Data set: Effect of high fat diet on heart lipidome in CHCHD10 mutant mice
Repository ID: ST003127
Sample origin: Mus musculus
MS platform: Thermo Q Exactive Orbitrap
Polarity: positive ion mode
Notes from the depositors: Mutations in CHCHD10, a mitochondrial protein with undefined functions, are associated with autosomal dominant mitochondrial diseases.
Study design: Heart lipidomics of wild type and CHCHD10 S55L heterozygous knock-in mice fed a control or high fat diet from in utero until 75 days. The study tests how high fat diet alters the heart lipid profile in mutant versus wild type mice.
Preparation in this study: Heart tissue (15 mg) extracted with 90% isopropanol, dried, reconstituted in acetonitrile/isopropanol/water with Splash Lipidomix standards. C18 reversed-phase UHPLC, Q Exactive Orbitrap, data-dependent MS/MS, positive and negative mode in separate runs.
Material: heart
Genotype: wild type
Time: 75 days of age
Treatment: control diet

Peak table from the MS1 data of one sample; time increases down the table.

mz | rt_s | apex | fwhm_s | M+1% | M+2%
736.5302 | 1044 | 1.2e6 | 8 | - | -
788.5163 | 1045 | 4.8e6 | 11 | 50 | -
784.5235 | 1045 | 4.3e6 | 13 | - | -
653.5501 | 1045 | 3.9e6 | 11 | 52 | -
784.4873 | 1045 | 2.2e6 | 9 | - | -
913.5789 | 1045 | 2.0e6 | 13 | - | -
776.5966 | 1045 | 1.3e6 | 6 | - | -
717.5589 | 1048 | 2.3e6 | 15 | - | -
911.5627 | 1049 | 2.9e6 | 11 | 56 | -
388.3415 | 1049 | 5.5e5 | 44 | - | -
775.5937 | 1050 | 2.2e6 | 15 | - | -
810.6768 | 1050 | 1.5e6 | 7 | - | -
716.5556 | 1051 | 4.2e6 | 16 | - | -
757.6372 | 1051 | 1.7e6 | 6 | - | -
651.5335 | 1051 | 1.3e6 | 6 | - | -
814.6119 | 1051 | 1.3e6 | 9 | - | -
798.5320 | 1051 | 1.2e6 | 8 | - | -
814.5709 | 1052 | 5.0e6 | 7 | - | -
818.5668 | 1052 | 2.3e6 | 21 | 38 | -
742.5721 | 1052 | 1.9e6 | 13 | 41 | -
887.6337 | 1052 | 1.9e6 | 18 | - | -
918.6860 | 1052 | 1.4e6 | 9 | - | -
576.5708 | 1052 | 1.2e6 | 8 | - | -
762.5433 | 1052 | 1.1e6 | 8 | - | -
594.5824 | 1052 | 7.0e5 | 9 | - | -
554.4783 | 1052 | 4.3e5 | 7 | - | -
792.6654 | 1053 | 3.5e6 | 9 | - | -
780.5894 | 1053 | 1.7e6 | 6 | - | -
1191.7727 | 1053 | 1.2e6 | 7 | 78 | -
738.5048 | 1054 | 3.2e6 | 6 | 32 | -
641.5501 | 1054 | 3.1e6 | 10 | 59 | -
758.4967 | 1054 | 1.1e6 | 9 | - | -
337.2728 | 1054 | 4.0e5 | 7 | - | -
774.5903 | 1056 | 5.3e6 | 11 | - | -
918.6064 | 1056 | 4.1e6 | 8 | 52 | 20
575.5034 | 1056 | 3.6e6 | 9 | 47 | -
901.5795 | 1056 | 1.8e6 | 9 | 59 | -
848.6137 | 1056 | 1.7e6 | 15 | - | -
864.5732 | 1058 | 1.1e6 | 10 | - | -
849.6476 | 1059 | 5.8e6 | 11 | 60 | -
749.4735 | 1059 | 3.9e6 | 11 | - | -
886.6299 | 1059 | 3.0e6 | 18 | - | -
730.5024 | 1059 | 9.8e5 | 14 | - | -
508.2817 | 1060 | 4.9e6 | 11 | 26 | -
526.2928 | 1060 | 4.0e6 | 11 | 26 | -
786.4810 | 1060 | 3.6e6 | 14 | 50 | 14
364.2605 | 1060 | 2.8e6 | 11 | - | -
749.6200 | 1060 | 2.3e6 | 7 | - | -
385.2732 | 1061 | 4.6e6 | 11 | 25 | -
518.4931 | 1061 | 1.9e6 | 6 | - | -
531.4072 | 1061 | 1.7e6 | 24 | - | -
372.3185 | 1061 | 1.0e6 | 17 | - | -
888.6356 | 1061 | 9.4e5 | 10 | - | -
391.2835 | 1061 | 5.2e5 | 23 | - | -
804.5519 | 1063 | 5.0e6 | 13 | 52 | -
601.5186 | 1063 | 3.1e6 | 10 | 45 | -
747.6006 | 1063 | 1.4e6 | 10 | - | -
805.6426 | 1064 | 1.1e6 | 7 | - | -
807.6360 | 1064 | 8.8e5 | 7 | - | -
633.5229 | 1065 | 3.9e6 | 10 | 57 | -
781.5511 | 1065 | 1.7e6 | 9 | - | -
775.6042 | 1065 | 1.5e6 | 6 | - | -
875.6600 | 1066 | 2.3e6 | 8 | 87 | -
860.5417 | 1066 | 1.3e6 | 10 | - | -
812.5010 | 1067 | 2.7e6 | 6 | - | -
724.5270 | 1067 | 1.4e6 | 7 | - | -
852.5738 | 1067 | 9.8e5 | 5 | - | -
390.2763 | 1067 | 9.4e5 | 7 | - | -
954.6068 | 1068 | 5.9e6 | 7 | 53 | -
764.5545 | 1069 | 1.4e6 | 5 | - | -
754.5390 | 1071 | 1.8e6 | 20 | - | -
591.5326 | 1073 | 2.6e6 | 8 | - | -
834.7523 | 1074 | 5.5e6 | 16 | - | -
932.6235 | 1074 | 5.0e6 | 11 | 67 | -
834.7760 | 1074 | 4.1e6 | 10 | - | -
655.5661 | 1074 | 4.0e6 | 11 | - | -
625.5193 | 1077 | 5.4e6 | 8 | 45 | -
858.5862 | 1077 | 5.0e6 | 18 | - | -
656.5697 | 1077 | 2.0e6 | 10 | - | -
873.5575 | 1079 | 2.3e6 | 20 | - | -
889.5808 | 1080 | 5.2e6 | 11 | 64 | -
692.5230 | 1080 | 2.0e6 | 13 | - | -
570.5467 | 1081 | 3.4e6 | 7 | - | -
800.5560 | 1081 | 2.9e6 | 8 | - | -
746.5676 | 1081 | 2.0e6 | 14 | - | -
780.5905 | 1082 | 5.6e6 | 9 | 52 | -
710.5597 | 1083 | 4.9e6 | 11 | - | -
788.5153 | 1083 | 2.5e6 | 10 | - | -
807.5715 | 1083 | 2.1e6 | 15 | - | -
804.5512 | 1083 | 1.1e6 | 7 | - | -
814.5326 | 1084 | 5.6e6 | 7 | 47 | -
872.5526 | 1084 | 4.5e6 | 20 | - | -
651.5342 | 1084 | 4.0e6 | 9 | - | -
754.6172 | 1084 | 1.6e6 | 9 | - | -
733.5476 | 1084 | 1.6e6 | 8 | - | -
787.5923 | 1084 | 1.5e6 | 7 | - | -
765.5264 | 1084 | 1.0e6 | 13 | - | -
770.5095 | 1085 | 1.1e6 | 7 | - | -
531.4066 | 1085 | 9.9e5 | 13 | - | -
849.6171 | 1087 | 1.8e6 | 10 | - | -
